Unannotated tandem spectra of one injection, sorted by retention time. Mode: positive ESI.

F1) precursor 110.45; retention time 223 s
55.9340[5.1];56.0485[28.5];56.9412[7.2];56.9434[4.8];56.9635[4.8];56.9656[4.8];58.0644[100.0];59.0722[28.4];70.0633[5.2];72.9372[4.6];74.0589[12.0];84.9571[5.3];85.0749[3.2];86.0592[5.6]

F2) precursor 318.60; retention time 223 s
169.0519[3.0];169.0555[3.7];182.0386[6.3];182.0424[7.2];213.0448[18.9];257.0712[4.2];271.0499[13.0];315.0796[100.0];316.0797[8.1];317.0563[19.2];317.0613[19.1]

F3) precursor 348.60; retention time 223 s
110.0267[29.2];112.0980[39.6];112.1010[32.7];113.1036[70.5];113.1081[67.4];127.9974[33.9];128.0021[30.1];163.0514[49.4];163.0550[48.6];181.0625[55.8];187.0485[30.1];197.0320[29.6];207.0387[73.1];207.0427[100.0];210.0452[30.1];215.0289[64.8];215.0350[44.7];215.0392[34.7];217.0284[34.5];225.0535[91.7];225.0577[87.7];251.0296[46.3];251.0362[39.5];269.0359[33.9];269.0451[87.7];287.0519[70.1];287.0566[78.5];287.0638[31.8];303.0262[40.3];305.0286[48.9];331.0385[39.1];331.0462[50.4];331.0513[30.1];342.0146[33.5];347.0150[41.8];347.0229[36.6]

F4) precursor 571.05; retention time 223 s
160.0607[6.3];258.0287[6.1];269.0428[4.9];287.0566[13.7];293.1012[11.5];315.0671[8.3];317.0563[34.7];318.0620[4.8];331.0462[100.0];332.0432[7.8];332.0534[7.2];333.0493[4.1];335.0301[4.9];559.0581[8.7]

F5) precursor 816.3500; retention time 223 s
303.0262[9.5];331.0436[17.9];347.0125[16.7];349.0081[10.8];349.0186[11.4];351.0121[9.2];647.0900[100.0];648.0939[21.7];649.0986[6.1];655.0784[7.7];661.0820[16.4];663.0615[14.1];665.0621[8.4];676.0556[8.3];677.0562[9.6];679.0631[8.9];685.0394[8.2];687.0287[12.1];688.0263[7.9];701.0125[6.3];716.9967[8.5]

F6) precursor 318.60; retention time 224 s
169.0537[3.4];182.0424[7.0];213.0448[21.3];257.0734[3.8];271.0499[15.6];315.0796[100.0];316.0821[8.2];317.0563[19.6]

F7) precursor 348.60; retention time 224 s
112.0965[36.1];112.0995[44.9];113.1051[77.5];127.9990[30.1];128.0021[23.6];163.0550[58.4];181.0625[53.3];181.0663[46.8];181.0700[34.3];187.0524[45.1];197.0360[25.8];207.0407[77.9];207.0447[73.6];207.0508[36.1];215.0289[36.2];215.0433[25.2];225.0493[69.5];225.0535[100.0];251.0296[30.5];251.0340[31.4];259.0309[35.8];259.0377[23.8];261.0345[23.8];269.0451[79.8];287.0543[86.0];287.0590[70.7];287.0638[30.3];303.0238[50.4];303.0311[30.1];305.0261[37.1];331.0462[44.0];331.0513[43.2];342.0172[27.1];347.0150[54.3];347.0203[27.3];347.0255[23.6]

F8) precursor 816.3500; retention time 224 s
287.0519[7.1];331.0462[16.4];347.0177[22.2];349.0160[18.9];351.0121[7.1];647.0936[100.0];648.0724[15.8];648.0975[30.0];649.0879[7.6];655.0784[7.2];661.0711[8.9];661.0892[9.2];663.0724[18.2];665.0730[9.2];676.0446[7.3];677.0562[8.6];685.0394[8.9];687.0067[9.7];687.0361[9.6];701.0199[9.2];716.9892[11.0]

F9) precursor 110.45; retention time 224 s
55.9329[4.6];55.9350[3.9];56.0485[31.9];56.9412[7.8];56.9634[3.2];58.0643[100.0];59.0721[24.0];60.0428[4.4];70.0632[4.2];72.9359[6.0];74.0588[15.4];77.0373[5.2];83.0603[3.7];84.9570[3.6];84.9609[3.7];86.0604[8.5]

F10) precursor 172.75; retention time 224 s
56.0485[100.0];56.9645[3.3];58.0279[4.2];60.0439[13.6];70.0644[9.6];74.0588[19.5];83.0578[3.1];86.0591[34.9];88.0383[9.6];97.0740[6.9];102.0536[25.0];114.0535[16.5];129.0636[3.8];129.0668[3.9];132.0649[25.1];160.0570[4.5];160.0605[4.1]

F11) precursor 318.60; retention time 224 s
169.0535[3.3];182.0402[7.1];213.0445[18.7];257.0731[3.5];271.0519[12.0];271.0612[3.1];315.0792[100.0];316.0817[7.6];317.0584[20.3]

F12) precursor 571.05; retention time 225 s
160.0605[6.7];199.0153[7.6];258.0306[10.5];269.0471[8.2];287.0515[17.4];293.1032[5.4];315.0642[12.2];315.0742[8.4];316.0692[6.0];317.0534[40.8];318.0516[5.8];331.0432[100.0];332.0504[10.5];333.0489[5.4];459.0052[6.0];559.0408[11.5];560.0504[6.7]

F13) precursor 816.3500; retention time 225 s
331.0406[17.6];347.0172[32.4];349.0129[15.6];351.0143[8.1];647.0892[100.0];648.1074[23.3];649.0978[8.4];661.0775[8.9];663.0679[17.6];665.0577[9.7];669.0825[6.4];676.0401[7.9];677.0516[9.2];679.0403[9.7];685.0385[7.0];687.0095[10.9];687.0352[9.2];716.9808[9.7]

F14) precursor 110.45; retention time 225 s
53.0378[3.6];55.9329[5.1];56.0485[28.1];56.9412[8.0];56.9624[3.3];58.0643[100.0];59.0710[24.6];59.0732[22.5];60.0417[4.0];60.0439[3.4];70.0632[3.5];70.0656[5.0];72.9347[5.9];74.0588[10.8];80.0481[3.3];84.9596[3.7];86.0591[6.9]

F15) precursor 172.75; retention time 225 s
56.0495[100.0];56.9634[3.7];58.0269[3.8];58.0643[3.3];60.0439[10.1];70.0632[8.7];74.0588[14.2];86.0591[19.9];88.0383[5.3];97.0727[5.8];97.0754[6.7];102.0536[22.9];114.0520[11.0];129.0636[3.7];132.0633[18.0];160.0587[3.7]

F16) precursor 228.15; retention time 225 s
56.0495[83.2];60.0428[6.8];60.0450[6.0];74.0588[14.3];86.0591[20.5];88.0383[9.4];102.0536[73.4];114.0535[20.7];116.0684[5.0];132.0649[100.0];133.0671[3.5];143.0805[3.6];160.0587[59.9];161.0620[3.5];189.0852[7.9]

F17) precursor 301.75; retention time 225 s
56.0485[14.0];60.0439[10.3];74.0588[21.2];86.0591[29.3];87.0623[3.4];88.0383[17.6];102.0536[11.4];104.0703[3.6];114.0535[42.9];115.0572[5.2];132.0665[100.0];133.0671[23.3];160.0605[81.5];161.0638[19.3];162.0649[4.2]

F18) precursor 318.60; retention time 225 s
169.0535[3.5];182.0421[6.6];213.0445[20.3];257.0753[5.0];271.0519[13.7];315.0792[100.0];316.0842[8.0];317.0559[22.1]

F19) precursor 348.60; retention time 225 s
112.0964[42.9];112.1023[31.5];113.1049[100.0];127.9972[39.2];128.0004[27.9];163.0530[48.2];181.0623[55.6];187.0521[37.7];195.0171[27.8];197.0318[32.6];207.0404[90.7];207.0465[51.5];207.0505[27.8];215.0307[60.3];215.0389[34.0];215.0430[31.8];215.0492[30.5];225.0532[77.8];251.0292[27.0];258.0284[35.2];259.0329[30.8];269.0402[70.8];269.0448[78.6];269.0494[54.8];287.0515[63.6];287.0563[68.1];287.0634[33.0];303.0258[89.6];303.0307[39.3];305.0233[33.2];305.0282[39.6];331.0432[44.8];331.0483[42.8];342.0141[34.5];347.0120[53.1];347.0198[38.2]

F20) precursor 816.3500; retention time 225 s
293.0984[7.6];303.0307[6.5];331.0432[16.5];347.0120[28.6];349.0129[19.2];351.0169[7.2];647.0963[100.0];648.0859[23.7];661.0847[9.6];663.0751[17.8];665.0685[11.2];676.0438[8.1];676.0620[7.5];677.0552[12.6];678.0602[6.8];679.0513[14.4];685.0422[7.9];687.0242[15.7];693.0316[9.2];699.0504[7.8];701.0042[12.2];716.9808[17.6]

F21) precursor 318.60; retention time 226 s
169.0553[3.3];182.0421[6.4];213.0445[19.0];257.0730[3.4];271.0495[14.7];315.0791[100.0];316.0817[8.5];317.0583[18.7]

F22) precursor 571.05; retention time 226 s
58.0632[7.0];141.1008[7.7];160.0640[9.9];185.0892[7.4];258.0305[9.9];269.0401[8.1];287.0538[26.6];287.0633[7.6];288.0513[7.0];288.0537[7.0];293.0959[9.5];315.0641[16.3];315.0716[21.9];315.0816[8.4];316.0667[7.5];317.0508[35.8];317.0558[33.4];317.0608[24.0];318.0540[10.7];331.0253[9.2];331.0457[100.0];331.0559[34.5];332.0350[8.5];332.0503[19.1];332.0580[9.4];333.0462[10.0];415.0258[7.0];530.0823[7.0];544.0689[7.9];544.0754[7.3];559.0473[11.5];559.0639[15.7];559.0706[8.9]

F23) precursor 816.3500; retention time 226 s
293.0959[8.3];331.0457[12.6];347.0067[15.1];347.0145[24.4];347.0276[13.8];348.0247[8.1];349.0076[7.9];349.0154[26.1];349.0233[13.7];351.0037[9.2];647.0747[32.3];647.0961[100.0];648.0929[20.6];648.1144[11.0];649.1047[7.4];661.0737[7.4];661.0809[11.3];663.0605[14.1];663.0750[20.2];663.0858[7.4];665.0575[10.7];665.0756[8.6];665.0828[10.9];669.0641[7.7];677.0441[8.3];679.0547[7.4];679.0657[8.0];685.0383[7.8];687.0240[11.0];687.0350[10.9];687.0534[8.5];701.0189[8.1];701.0374[7.6];716.9693[9.0];716.9956[11.2];730.9683[7.5]

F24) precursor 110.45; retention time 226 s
55.9329[7.7];56.0485[33.3];56.9422[9.9];56.9623[3.0];57.0440[3.1];58.0643[100.0];59.0721[29.6];60.0450[3.3];70.0644[5.7];72.9335[4.0];72.9370[4.8];74.0588[9.8];74.0624[3.6];80.0493[5.4];84.9582[4.4];86.0565[4.3];86.0591[5.7];86.0630[3.7];86.0943[3.7]

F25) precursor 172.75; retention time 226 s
56.0485[100.0];56.9634[4.1];58.0268[4.7];58.0643[5.6];60.0428[11.6];70.0644[8.7];74.0600[16.0];83.0603[3.1];86.0591[31.4];88.0382[10.0];97.0754[8.4];102.0536[31.1];114.0535[15.2];129.0652[4.9];130.0479[3.1];132.0649[27.3];142.0730[3.4];160.0569[4.6]

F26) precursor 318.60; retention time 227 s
169.0516[3.2];182.0402[5.8];213.0445[19.7];257.0730[5.0];271.0518[13.3];315.0791[100.0];316.0792[7.8];317.0533[18.1];317.0583[21.5]

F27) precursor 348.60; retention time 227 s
112.0978[40.7];113.1049[100.0];113.1109[34.3];127.9988[32.6];163.0475[24.9];163.0529[38.2];163.0565[51.5];181.0641[40.0];181.0679[34.4];187.0521[38.9];189.9646[25.3];197.0357[41.6];207.0404[66.3];207.0464[67.8];215.0285[56.2];215.0347[69.0];215.0471[33.3];217.0259[25.3];225.0510[53.2];225.0573[44.2];251.0292[25.2];251.0381[30.2];259.0305[27.3];259.0373[36.1];261.0409[39.4];269.0401[61.3];269.0447[68.3];287.0515[69.0];303.0184[32.8];303.0282[50.0];305.0257[50.3];331.0406[35.3];342.0089[38.0];342.0166[26.1];347.0093[37.2];347.0197[55.8]

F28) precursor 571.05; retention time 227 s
58.0664[9.9];141.1008[13.4];185.0911[9.3];199.0132[14.0];199.0172[9.5];243.0023[16.7];243.0089[9.7];258.0283[11.9];258.0351[10.5];287.0491[13.7];287.0609[17.5];315.0691[20.5];315.0741[12.6];316.0667[10.1];317.0458[16.3];317.0533[35.4];317.0608[18.6];317.0683[22.2];318.0540[9.7];331.0431[100.0];332.0401[10.1];332.0503[16.9];459.0111[10.3];486.0067[9.8];486.0191[10.7];559.0540[41.8];559.0605[22.2];560.0535[12.4]

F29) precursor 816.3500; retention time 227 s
331.0406[18.0];347.0145[28.0];349.0181[27.5];351.0089[8.3];647.0926[100.0];648.0965[30.1];661.0845[11.1];662.0740[8.3];663.0677[20.4];664.0731[8.3];665.0612[10.0];676.0436[14.4];677.0331[10.6];677.0587[13.3];679.0511[10.9];685.0530[11.6];687.0203[17.9];687.0387[14.9];693.0167[8.3];695.0286[12.4];699.0539[7.9];701.0077[12.6];716.9768[19.1];730.9721[9.5];731.9669[8.2]

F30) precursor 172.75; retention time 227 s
56.0495[100.0];56.9645[3.2];58.0653[3.9];60.0439[8.8];70.0644[8.0];74.0588[15.0];83.0590[3.2];86.0591[26.3];88.0369[5.9];88.0396[4.6];97.0740[5.9];97.0768[6.0];102.0536[22.8];114.0535[10.6];129.0651[3.7];132.0633[18.5];142.0713[3.1];160.0587[4.5]

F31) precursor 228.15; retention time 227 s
56.0495[81.9];60.0439[6.1];74.0588[13.0];86.0591[19.4];88.0382[8.0];102.0536[80.5];114.0535[16.2];116.0668[4.0];116.0699[4.7];132.0649[100.0];133.0654[4.9];133.0687[3.1];143.0788[3.3];160.0587[53.8];161.0638[3.2];189.0871[7.4]

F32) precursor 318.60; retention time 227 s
169.0552[3.8];182.0402[6.0];213.0445[18.8];257.0730[3.7];257.0797[3.3];271.0495[16.0];315.0790[100.0];316.0791[8.3];316.0866[6.0];317.0533[18.1];317.0583[17.0]

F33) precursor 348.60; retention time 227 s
112.0978[44.3];113.1034[93.7];113.1064[100.0];127.9988[29.8];163.0529[43.4];181.0622[68.8];187.0482[50.3];197.0337[32.4];197.0376[31.2];207.0383[60.2];207.0424[62.5];215.0306[65.1];215.0409[35.4];215.0471[29.2];225.0552[71.9];251.0314[33.7];259.0328[27.5];261.0386[32.9];269.0355[31.1];269.0424[56.6];269.0470[53.9];287.0514[58.2];287.0562[55.7];303.0184[35.2];303.0233[45.5];303.0306[46.4];305.0256[46.3];305.0305[47.2];305.0354[27.6];307.0198[35.4];331.0406[33.4];331.0482[43.6];342.0088[29.8];342.0140[43.6];347.0092[40.6];347.0223[51.9]

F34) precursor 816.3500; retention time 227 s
331.0431[14.8];347.0197[50.9];349.0180[25.8];351.0221[8.4];647.0925[100.0];647.1282[9.8];648.0928[19.6];661.0773[11.8];663.0677[22.0];664.0731[9.6];665.0683[13.1];667.0720[10.3];676.0399[9.9];677.0514[11.7];679.0583[10.5];685.0493[12.0];687.0203[15.4];687.0350[13.6];688.0289[9.5];693.0425[10.3];701.0151[11.2];716.9617[13.8];716.9880[16.4]

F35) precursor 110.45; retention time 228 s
55.9318[8.8];56.0495[22.4];56.9412[12.6];58.0643[100.0];59.0721[28.6];60.0439[3.6];70.0632[5.2];72.0799[3.5];72.9358[10.8];72.9394[4.3];74.0588[9.0];80.0493[3.0];83.0577[3.4];84.9595[4.1];86.0591[3.6];86.0617[4.9]

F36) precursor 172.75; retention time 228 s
56.0484[100.0];56.9412[4.3];56.9634[4.3];58.0290[3.2];58.0643[5.2];60.0428[8.8];70.0632[9.3];74.0588[15.0];83.0590[4.9];86.0578[25.4];88.0382[7.9];97.0754[9.0];97.9682[3.1];102.0536[33.3];114.0535[12.4];129.0636[4.7];130.0479[3.1];132.0649[21.9];135.0436[3.2];142.0730[3.3];160.0569[5.1]

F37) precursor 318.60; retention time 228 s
169.0534[4.2];169.0571[3.1];182.0402[6.7];213.0445[20.5];257.0707[4.1];257.0775[3.8];271.0495[13.9];299.0456[3.7];315.0790[100.0];316.0791[7.9];316.0841[7.7];317.0558[23.8]

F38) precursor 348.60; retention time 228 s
112.0978[41.5];112.1008[36.9];113.1064[100.0];163.0493[23.0];163.0529[28.8];181.0603[40.7];181.0660[28.0];187.0482[36.5];187.0521[43.4];197.0337[40.1];207.0424[50.9];215.0285[39.5];215.0326[57.8];215.0429[33.0];225.0468[29.5];225.0510[39.8];225.0552[33.4];225.0594[29.3];251.0291[23.0];251.0336[30.9];258.0305[23.5];259.0350[25.1];261.0363[31.0];269.0424[54.2];269.0470[35.4];269.0516[25.2];287.0514[45.7];287.0609[30.9];303.0233[47.9];303.0281[50.5];305.0256[54.7];331.0380[25.7];331.0482[34.9];342.0114[25.5];347.0145[41.7];347.0197[37.2]

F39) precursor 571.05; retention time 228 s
58.0653[10.4];112.0978[10.4];199.0132[11.6];258.0238[20.3];287.0562[18.5];315.0641[21.8];316.0591[10.4];317.0533[53.2];331.0457[100.0];332.0426[31.6];486.0159[14.2];559.0539[30.8];560.0535[21.8]

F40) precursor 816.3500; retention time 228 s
331.0431[20.7];347.0197[49.0];348.0195[10.0];349.0154[23.6];351.0115[10.0];647.0961[100.0];648.0678[11.9];648.0964[23.8];649.0940[8.9];661.0809[14.6];663.0568[24.6];665.0756[12.2];676.0581[10.8];677.0587[22.2];679.0400[9.4];685.0419[9.4];687.0239[12.1];693.0166[13.7];701.0151[8.6];716.9767[17.9];716.9918[18.4];717.9846[9.2]

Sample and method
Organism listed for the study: Water
Study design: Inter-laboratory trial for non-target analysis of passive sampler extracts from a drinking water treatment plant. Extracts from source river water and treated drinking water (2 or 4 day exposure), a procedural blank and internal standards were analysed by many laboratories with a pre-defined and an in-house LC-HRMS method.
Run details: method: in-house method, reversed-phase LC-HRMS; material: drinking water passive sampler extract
